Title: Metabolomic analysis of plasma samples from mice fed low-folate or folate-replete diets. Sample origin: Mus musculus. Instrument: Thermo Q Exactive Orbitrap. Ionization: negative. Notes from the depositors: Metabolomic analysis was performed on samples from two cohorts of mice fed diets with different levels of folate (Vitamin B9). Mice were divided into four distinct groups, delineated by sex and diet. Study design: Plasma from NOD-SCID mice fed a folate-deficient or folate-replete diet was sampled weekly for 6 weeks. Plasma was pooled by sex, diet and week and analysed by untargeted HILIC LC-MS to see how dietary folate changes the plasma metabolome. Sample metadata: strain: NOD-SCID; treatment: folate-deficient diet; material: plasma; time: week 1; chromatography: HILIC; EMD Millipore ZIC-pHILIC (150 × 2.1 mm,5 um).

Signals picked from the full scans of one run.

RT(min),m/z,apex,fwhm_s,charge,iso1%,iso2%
5.70,233.155,9.5e4,397,-,-,-
5.70,173.958,8.7e4,40,-,-,-
5.70,276.932,7.2e4,148,-,-,-
5.70,301.057,6.7e4,10,-,-,-
5.72,366.964,3.8e5,20,1,22,-
5.72,136.101,3.3e5,15,-,-,-
5.72,125.900,2.5e5,17,-,-,-
5.72,216.831,2.0e5,172,-,-,-
5.72,187.113,1.9e5,18,-,-,-
5.72,283.164,1.4e5,12,-,-,-
5.72,226.969,1.3e5,15,-,-,-
5.72,260.083,9.5e4,10,-,-,-
5.74,289.986,3.3e5,17,-,-,-
5.74,192.002,2.6e5,18,-,-,-
5.74,298.990,2.2e5,15,-,-,-
5.74,291.090,1.9e5,13,-,-,-
5.74,336.899,1.7e5,9,-,-,-
5.74,89.012,1.4e5,16,-,-,-
5.74,168.082,1.3e5,15,-,-,-
5.74,194.906,9.7e4,8,-,-,-
5.76,212.835,4.3e5,201,-,-,-
5.76,89.020,4.3e5,15,-,-,-
5.76,261.079,3.9e5,18,-,-,-
5.76,193.072,3.3e5,16,-,-,-
5.76,347.957,1.5e5,9,-,-,-
5.76,365.968,1.0e5,14,-,-,-
5.76,264.161,9.3e4,138,-,-,-
5.76,161.046,8.2e4,25,-,-,-
5.78,207.831,2.1e5,41,-,-,-
5.78,203.869,1.4e5,90,-,-,-
5.78,205.868,1.2e5,128,-,-,-
5.78,349.953,9.5e4,13,-,-,-
5.78,818.524,8.3e4,15,-,-,-
5.80,272.973,4.5e5,16,-,-,-
5.80,114.024,4.1e5,17,-,-,-
5.80,167.058,2.3e5,340,-,-,-
5.80,827.074,2.2e5,12,-,-,-
5.80,290.983,2.1e5,20,-,-,-
5.80,925.716,1.3e5,15,-,-,-
5.80,272.980,1.3e5,20,-,-,-
5.80,285.800,1.1e5,118,-,-,-
5.80,232.925,1.1e5,46,-,-,-
5.82,177.958,2.8e5,17,-,-,-
5.82,187.109,2.7e5,16,-,-,-
5.82,172.018,1.9e5,14,-,-,-
5.82,198.865,1.5e5,165,-,-,-
5.82,186.039,1.4e5,10,-,-,-
5.82,360.124,1.3e5,15,-,-,-
5.84,71.014,3.0e5,13,-,-,-
5.84,186.037,1.8e5,16,-,-,-
5.84,98.025,1.2e5,12,-,-,-
5.84,133.032,1.1e5,22,-,-,-
5.86,188.049,3.2e5,18,-,-,-
5.86,179.956,2.2e5,8,-,-,-
5.86,173.046,1.0e5,8,-,-,-
5.86,117.056,7.1e4,9,-,-,-
5.88,89.034,4.7e5,14,-,-,-
5.88,89.015,3.9e5,10,-,-,-
5.88,200.062,2.2e5,17,-,-,-
5.88,223.040,1.2e5,6,-,-,-
5.88,371.066,1.1e5,9,-,-,-
5.89,143.108,4.2e5,249,-,-,-
5.89,151.040,2.4e5,16,-,-,-
5.89,73.030,2.1e5,17,-,-,-
5.89,134.047,5.5e4,8,-,-,-
5.91,123.057,1.1e5,49,-,-,-
5.91,199.001,9.4e4,63,-,-,-
5.93,292.768,1.8e5,34,-,-,-
5.93,100.986,1.0e5,157,-,-,-
5.93,247.063,9.2e4,9,-,-,-
5.93,282.253,7.0e4,107,-,-,-
5.95,284.268,9.1e4,15,-,-,-
5.95,200.105,8.8e4,19,-,-,-
5.95,202.109,7.5e4,13,-,-,-
5.95,671.468,6.6e4,15,-,-,-
5.95,154.088,6.1e4,72,-,-,-
5.95,199.134,4.4e4,14,-,-,-
5.97,357.179,5.0e4,16,-,-,-
5.97,329.192,3.9e4,8,-,-,-
5.99,827.410,6.5e4,16,-,-,-
5.99,205.160,5.4e4,168,-,-,-
5.99,336.074,4.4e4,12,-,-,-
5.99,116.960,4.3e4,28,-,-,-
5.99,145.051,4.0e4,29,-,-,-
5.99,229.084,3.8e4,14,-,-,-
6.01,186.906,6.7e4,6,-,-,-
6.01,248.820,5.4e4,9,-,-,-
6.01,556.328,4.4e4,52,-,-,-
6.01,213.187,4.1e4,83,-,-,-
6.01,251.033,3.9e4,5,-,-,-
6.03,146.966,4.1e5,7,-,-,-
6.03,161.885,1.2e5,14,-,-,-
6.03,273.077,9.6e4,12,-,-,-
6.03,163.882,3.9e4,11,-,-,-
6.03,724.504,3.3e4,8,-,-,-
6.05,159.887,2.3e5,13,-,-,-
6.05,235.954,2.0e5,14,-,-,-
6.05,263.078,1.4e5,19,1,16,-
6.05,152.920,7.1e4,14,-,-,-
6.05,250.818,5.9e4,9,-,-,-
